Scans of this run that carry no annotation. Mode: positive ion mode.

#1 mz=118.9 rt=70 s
119.0 (999); 118.9 (540); 96.9 (255); 108.0 (255); 119.1 (245); 114.0 (234); 85.9 (163)

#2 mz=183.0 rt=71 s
142.0 (999); 160.0 (766); 98.0 (542); 114.0 (287); 132.0 (73); 143.0 (56); 116.0 (38); 161.0 (37); 178.0 (31); 99.0 (31)

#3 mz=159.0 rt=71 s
142.0 (999); 98.0 (609); 114.0 (587); 107.0 (428); 128.9 (362); 117.9 (307); 135.9 (299); 118.9 (244); 115.0 (236); 147.0 (214); 125.0 (200); 117.0 (145); 125.0 (93); 137.0 (93); 89.9 (85); 116.9 (82); 128.4 (82); 145.9 (77); 159.1 (74); 118.0 (63); 111.9 (60); 90.9 (52); 140.0 (49)

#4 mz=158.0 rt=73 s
129.0 (999); 107.0 (828); 125.0 (591); 135.9 (582); 158.0 (547); 117.0 (398); 140.0 (351); 115.0 (345); 147.0 (272); 142.0 (209); 158.1 (202); 145.9 (183); 158.0 (174); 96.0 (164); 154.0 (164); 116.9 (155); 100.9 (114); 153.0 (111); 87.9 (107); 90.9 (104); 125.0 (95); 130.0 (95); 151.5 (92); 118.0 (85); 98.0 (82); 89.9 (79); 114.9 (79); 135.0 (79); 98.0 (76); 116.0 (76); 146.9 (76); 113.1 (73); 114.0 (73); 117.9 (73); 130.0 (73); 127.0 (70)

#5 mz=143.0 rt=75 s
98.0 (999); 114.0 (343); 132.0 (136); 99.0 (100); 118.9 (78); 116.0 (75); 90.9 (32)

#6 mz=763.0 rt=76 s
740.0 (999); 722.0 (654); 602.0 (603); 696.0 (477); 678.0 (417); 540.0 (266); 742.0 (235); 738.0 (211); 165.0 (163); 354.0 (140); 269.0 (129); 603.0 (129); 269.9 (127); 478.0 (124); 274.9 (121); 456.0 (119); 587.6 (111); 187.0 (108); 741.0 (108); 290.0 (105); 518.0 (105); 739.0 (105); 466.9 (103); 305.4 (100); 333.0 (100); 520.0 (100); 637.9 (100); 288.9 (97); 579.1 (97); 724.0 (97); 394.0 (95); 436.0 (95); 722.9 (92); 676.0 (90); 145.0 (87); 622.0 (87)

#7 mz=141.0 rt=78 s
98.0 (999); 114.0 (378); 132.0 (142); 118.9 (84); 116.0 (75); 96.0 (51); 127.0 (44); 97.0 (43); 137.0 (43); 112.0 (38); 90.9 (36); 128.9 (35); 116.9 (33)

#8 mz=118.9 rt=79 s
106.5 (999); 83.5 (833); 86.9 (833); 116.1 (749); 79.0 (694); 119.1 (638); 76.9 (500); 118.9 (500)

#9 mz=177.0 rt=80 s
119.0 (999); 129.0 (644); 122.5 (460); 115.0 (434); 142.0 (421); 127.0 (408); 139.0 (368); 149.0 (368); 137.0 (302); 135.0 (289); 163.0 (289); 109.0 (263); 133.0 (223); 113.0 (210); 122.0 (210)

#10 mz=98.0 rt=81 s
87.0 (999); 96.0 (546); 98.0 (342); 78.0 (229); 89.5 (164); 84.5 (81); 86.0 (75); 77.0 (70); 96.4 (43)

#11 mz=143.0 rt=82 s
98.0 (999); 114.0 (317); 116.0 (88); 99.0 (87); 118.9 (86); 132.0 (83); 143.0 (46); 128.9 (37); 89.9 (36); 90.9 (30); 128.1 (30)

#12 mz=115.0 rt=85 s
90.9 (999); 100.9 (656); 115.0 (86); 104.0 (57); 92.9 (55); 103.5 (54); 112.5 (51); 94.5 (48); 74.9 (46); 100.0 (40)

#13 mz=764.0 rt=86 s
740.0 (999); 678.0 (449); 696.0 (279); 721.9 (273); 602.0 (214); 540.0 (119); 723.0 (116); 245.9 (106); 518.0 (97); 394.0 (96); 372.0 (92); 741.0 (92); 679.0 (89); 741.9 (79); 397.0 (70); 478.0 (70); 289.0 (67); 676.0 (61); 622.0 (60); 416.0 (58); 332.0 (57); 630.0 (57); 697.0 (57); 165.0 (55); 584.7 (54); 687.1 (51); 628.2 (49); 341.9 (48); 292.9 (47); 334.0 (44); 443.9 (44); 720.0 (44); 413.0 (42); 622.1 (42); 712.5 (42); 296.9 (41)

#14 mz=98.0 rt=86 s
87.0 (999); 96.0 (390); 98.0 (193); 89.5 (132); 83.0 (125); 83.5 (81); 87.5 (67); 98.0 (67); 74.9 (60); 97.7 (43)

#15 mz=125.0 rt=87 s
85.0 (999); 103.0 (80); 125.1 (64); 106.0 (59); 115.0 (56); 87.0 (53); 102.9 (53); 117.0 (51); 115.9 (43)

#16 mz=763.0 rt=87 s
740.0 (999); 722.0 (817); 678.0 (502); 696.0 (392); 602.0 (370); 741.0 (250); 518.0 (195); 332.0 (175); 247.9 (162); 540.0 (162); 541.0 (137); 414.0 (132); 436.0 (127); 742.0 (110); 394.0 (102); 503.9 (100); 723.0 (100); 229.0 (97); 246.9 (97); 274.9 (95); 454.0 (95); 456.8 (95); 243.9 (90); 673.9 (90); 212.9 (87); 582.0 (85); 291.9 (82); 416.0 (82); 538.0 (82); 246.9 (80); 268.9 (80); 570.3 (80); 288.0 (77); 374.0 (77); 497.0 (77); 290.9 (75)

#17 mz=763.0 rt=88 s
740.0 (999); 678.0 (755); 696.0 (640); 722.0 (580); 602.0 (351); 741.0 (276); 540.0 (260); 332.0 (229); 290.9 (172); 538.0 (169); 724.0 (169); 723.0 (143); 520.0 (127); 603.0 (127); 518.0 (125); 679.0 (125); 436.0 (112); 372.0 (109); 311.9 (107); 676.0 (107); 265.9 (104); 540.0 (104); 541.0 (104); 394.0 (101); 403.9 (101); 310.0 (99); 637.9 (99); 458.0 (96); 694.0 (94); 701.9 (91); 263.9 (88); 500.0 (88); 590.7 (88); 738.0 (88); 227.9 (86); 564.0 (86)

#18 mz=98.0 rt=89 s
87.0 (999); 78.0 (677); 89.5 (187); 96.0 (176); 98.0 (155); 94.5 (115); 75.0 (92); 81.4 (86); 98.1 (58); 93.4 (49); 94.7 (49); 86.0 (46)

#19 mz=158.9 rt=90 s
98.0 (999); 142.0 (913); 114.0 (404); 128.9 (359); 117.9 (266); 147.0 (227); 107.0 (207); 135.9 (173); 117.0 (143); 115.0 (132); 89.4 (116); 118.9 (107); 132.0 (102); 116.0 (86); 136.2 (84); 125.0 (82); 125.0 (75); 128.0 (75); 89.9 (73); 135.0 (73); 118.0 (68); 101.9 (61); 159.0 (59); 149.0 (54); 90.9 (50); 153.0 (50); 136.3 (48); 88.9 (45); 97.0 (45); 108.0 (39); 136.0 (39); 129.9 (36)

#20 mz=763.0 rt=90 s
740.0 (999); 722.0 (861); 696.0 (541); 602.0 (500); 678.0 (356); 741.0 (202); 520.0 (183); 540.0 (164); 742.0 (156); 722.9 (142); 331.9 (135); 229.9 (119); 679.0 (119); 518.0 (108); 694.0 (106); 248.9 (104); 722.8 (90); 697.0 (85); 212.9 (81); 537.8 (79); 721.8 (77); 254.9 (75); 272.9 (71); 502.0 (69); 634.8 (69); 290.0 (67); 353.7 (67); 603.0 (67); 312.0 (65); 659.7 (65); 712.8 (62); 354.0 (58); 392.0 (58); 437.7 (58); 676.9 (58); 94.1 (56)

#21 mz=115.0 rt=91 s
90.9 (999); 100.9 (673); 115.0 (156); 109.0 (137); 104.0 (69); 92.9 (59); 115.1 (50); 103.0 (44); 90.9 (39); 112.0 (39); 96.0 (35); 91.9 (30)

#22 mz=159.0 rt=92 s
129.0 (999); 142.0 (935); 98.0 (782); 135.9 (421); 107.0 (363); 114.0 (296); 115.0 (291); 147.0 (184); 159.0 (176); 117.0 (146); 125.0 (120); 116.0 (102); 97.0 (89); 145.9 (87); 82.1 (82); 109.0 (82); 126.9 (77); 91.0 (64); 89.9 (59); 143.0 (56); 132.0 (54); 155.0 (54); 154.0 (49)

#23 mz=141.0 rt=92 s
98.0 (999); 114.0 (496); 132.0 (151); 137.0 (79); 118.9 (75); 112.0 (53); 96.0 (49); 116.0 (41); 75.0 (40); 141.0 (38); 128.9 (35)

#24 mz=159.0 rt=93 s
142.0 (999); 98.0 (980); 129.0 (886); 107.0 (836); 114.0 (600); 125.0 (273); 115.0 (260); 147.0 (212); 135.9 (185); 102.2 (147); 135.0 (147); 117.0 (145); 117.9 (142); 125.0 (139); 132.0 (126); 159.0 (118); 154.0 (102); 159.0 (83); 113.0 (78); 116.9 (75); 89.9 (70); 118.0 (64); 131.0 (64); 140.0 (64); 97.0 (62); 98.0 (59); 146.2 (59); 158.9 (56); 145.9 (54); 141.9 (51); 100.0 (46)

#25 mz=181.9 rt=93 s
142.0 (999); 160.0 (770); 98.0 (651); 114.0 (213); 140.0 (91); 96.0 (75); 116.0 (53); 178.0 (52); 132.0 (48); 158.0 (41)

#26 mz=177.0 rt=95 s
119.1 (999); 159.0 (918); 128.9 (897); 91.1 (795); 133.1 (673); 135.9 (612); 83.1 (510); 85.0 (510); 175.1 (489); 96.9 (449); 177.0 (449); 131.9 (387); 176.9 (367); 167.0 (347); 149.0 (326)

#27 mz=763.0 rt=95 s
740.0 (999); 602.0 (420); 722.0 (397); 696.0 (329); 678.0 (256); 456.0 (196); 741.0 (196); 165.0 (156); 738.0 (143); 679.0 (139); 478.0 (126); 246.9 (124); 540.0 (124); 722.9 (124); 603.0 (122); 354.0 (117); 502.0 (117); 582.0 (111); 248.9 (107); 414.0 (107); 723.9 (98); 394.0 (92); 739.9 (92); 436.0 (90); 720.0 (90); 438.0 (83); 332.0 (81); 310.0 (79); 697.0 (79); 288.9 (77); 336.9 (77); 416.0 (75); 291.9 (73); 424.9 (73); 433.7 (73); 454.0 (73)

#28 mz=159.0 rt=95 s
98.0 (999); 142.0 (832); 114.0 (287); 129.0 (259); 115.0 (239); 107.0 (203); 118.9 (150); 107.9 (136); 159.0 (134); 116.0 (122); 135.9 (120); 127.5 (106); 97.9 (100); 116.9 (97); 117.0 (89); 155.0 (89); 115.7 (83); 141.9 (81); 153.0 (81); 112.0 (72); 119.0 (72); 149.0 (72); 153.9 (70); 159.1 (67); 90.9 (61); 130.0 (61); 131.1 (58); 146.9 (56); 81.1 (47); 106.9 (47)

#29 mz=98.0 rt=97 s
87.0 (999); 96.0 (410); 78.0 (286); 98.0 (286); 86.5 (104); 90.9 (73); 95.0 (71); 83.0 (66); 85.0 (62); 87.2 (62); 98.1 (58); 86.4 (55); 87.2 (42); 92.7 (35)

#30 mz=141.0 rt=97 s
98.0 (999); 114.0 (830); 116.0 (183); 141.0 (117); 118.9 (101); 128.9 (92); 117.0 (85); 132.0 (73); 96.0 (60); 75.0 (48); 128.0 (44); 131.0 (43); 91.0 (35); 88.9 (33); 91.0 (32); 141.0 (31)

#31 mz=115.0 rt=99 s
90.9 (999); 100.9 (366); 115.0 (147); 92.0 (99); 74.9 (58); 103.5 (55); 98.0 (47); 100.9 (47); 104.0 (47); 109.0 (40); 102.7 (35)

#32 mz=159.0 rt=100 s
98.0 (999); 128.9 (648); 115.0 (610); 107.0 (486); 142.0 (433); 117.0 (342); 147.0 (245); 114.0 (230); 125.0 (224); 117.9 (218); 154.0 (165); 135.9 (156); 159.0 (153); 89.9 (130); 88.0 (97); 99.9 (91); 118.0 (91); 159.0 (91); 118.9 (88); 108.9 (77); 132.0 (77); 159.0 (77); 102.9 (74); 125.0 (74); 99.5 (71); 116.0 (65); 118.8 (65); 153.0 (65); 108.0 (62); 107.9 (59); 117.9 (53); 145.9 (50); 119.4 (47)

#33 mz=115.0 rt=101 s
90.9 (999); 100.9 (556); 109.0 (199); 74.9 (113); 115.0 (72); 101.9 (66); 113.0 (66); 115.1 (47); 91.5 (38)

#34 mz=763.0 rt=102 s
740.0 (999); 722.0 (595); 678.0 (489); 540.0 (287); 723.0 (236); 602.0 (215); 741.0 (213); 696.0 (160); 394.0 (151); 738.0 (108); 763.0 (106); 723.9 (104); 675.9 (100); 456.0 (98); 582.0 (79); 458.0 (76); 478.0 (72); 537.1 (70); 374.0 (68); 520.0 (68); 538.0 (68); 720.1 (68); 191.0 (64); 284.7 (64); 739.8 (64); 603.0 (62); 517.8 (60); 228.0 (59); 585.6 (57); 644.1 (57); 696.4 (57); 165.0 (55); 645.0 (53); 322.9 (51); 518.0 (51); 521.0 (51)

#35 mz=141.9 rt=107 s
98.0 (999); 114.0 (332); 132.0 (220); 142.0 (87); 116.0 (77); 118.9 (70); 99.0 (55); 128.9 (39)

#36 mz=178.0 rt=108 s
178.1 (999); 119.0 (295); 91.1 (73); 156.0 (62); 175.6 (38); 178.1 (32); 178.0 (31); 178.1 (31); 128.9 (30); 149.0 (30); 172.9 (30); 151.5 (28); 95.1 (27); 134.0 (27); 137.0 (27); 85.0 (26); 116.0 (26); 141.9 (26); 159.0 (25); 167.0 (25); 114.9 (24); 145.9 (24); 117.9 (22); 177.9 (18)

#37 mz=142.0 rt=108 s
98.0 (999); 114.0 (357); 132.0 (183); 116.0 (108); 142.0 (77); 118.9 (72); 128.9 (46); 115.0 (39); 90.9 (30)

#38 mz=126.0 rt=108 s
85.0 (999); 117.0 (225); 126.0 (89); 115.0 (86); 86.0 (80); 107.0 (74); 90.9 (68); 119.0 (65); 114.5 (62); 123.0 (55); 94.0 (49); 115.9 (49)

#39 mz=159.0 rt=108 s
128.9 (999); 142.0 (728); 114.0 (704); 98.0 (494); 125.0 (327); 154.0 (327); 117.9 (268); 115.0 (263); 147.0 (239); 107.0 (215); 118.9 (165); 117.0 (149); 145.9 (141); 96.0 (138); 135.9 (120); 159.0 (109); 117.1 (101); 134.0 (101); 131.0 (90); 119.0 (85); 140.0 (80); 113.0 (69); 116.0 (69); 141.9 (66); 125.0 (64); 126.5 (64); 136.0 (58); 142.1 (58); 159.0 (56); 116.9 (53); 118.0 (53); 153.0 (50)

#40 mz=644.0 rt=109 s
644.0 (999); 602.0 (130); 641.0 (110); 641.5 (100); 612.8 (85); 316.8 (75); 583.7 (73); 520.8 (65); 565.2 (65); 298.9 (57); 304.8 (55); 442.8 (55); 465.1 (55); 588.0 (53); 573.3 (51); 434.7 (49); 551.0 (49); 351.1 (43); 536.8 (43); 635.2 (43); 580.7 (41); 503.1 (39); 570.6 (39); 302.8 (37); 515.8 (37); 310.9 (35); 323.0 (32)

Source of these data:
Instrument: maXis
Study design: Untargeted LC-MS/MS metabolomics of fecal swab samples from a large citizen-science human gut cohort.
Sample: run type: blank
Dataset: AmericanGut3K dataset
